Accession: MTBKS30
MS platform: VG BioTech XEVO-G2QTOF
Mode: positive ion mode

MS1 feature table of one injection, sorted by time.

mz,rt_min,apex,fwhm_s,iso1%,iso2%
293.121,3.29,2.1e2,2,-,-
199.985,3.29,1.6e2,6,-,-
456.075,3.29,1.5e2,4,-,-
374.143,3.29,1.3e2,2,-,-
420.174,3.29,3.2e2,2,-,-
293.117,3.29,1.6e2,2,-,-
188.959,3.30,2.1e2,1,-,-
89.505,3.30,1.3e2,5,-,-
949.246,3.30,1.2e2,2,-,-
186.957,3.30,3.6e2,6,-,-
167.105,3.30,2.5e2,1,-,-
757.219,3.30,3.0e2,1,57,-
406.164,3.30,2.8e2,2,21,-
182.080,3.30,1.8e2,5,-,-
148.056,3.31,1.2e2,1,-,-
184.985,3.31,1.6e2,2,-,-
165.092,3.31,1.4e2,3,-,-
395.071,3.31,2.3e2,2,-,-
142.122,3.31,2.3e2,2,-,-
139.039,3.31,1.6e2,4,-,-
395.075,3.32,2.2e2,3,-,-
175.061,3.32,2.0e2,2,-,-
202.953,3.33,2.6e2,3,-,-
127.074,3.33,2.2e2,2,-,-
308.093,3.33,1.7e2,2,-,-
207.066,3.33,3.2e2,1,-,-
307.095,3.33,1.7e2,1,-,-
111.042,3.33,1.5e2,2,-,-
225.079,3.33,1.3e2,2,-,-
485.026,3.33,1.3e2,1,-,-
157.049,3.33,3.0e2,3,-,-
393.066,3.33,1.4e2,3,-,-
184.980,3.33,1.4e2,2,-,-
112.019,3.34,2.0e2,3,-,-
375.081,3.34,1.5e2,2,-,-
154.991,3.34,1.5e2,2,-,-
96.960,3.34,1.3e2,2,-,-
237.149,3.34,1.2e2,1,-,-
425.080,3.34,1.1e2,1,-,-
171.993,3.34,3.0e2,6,-,-
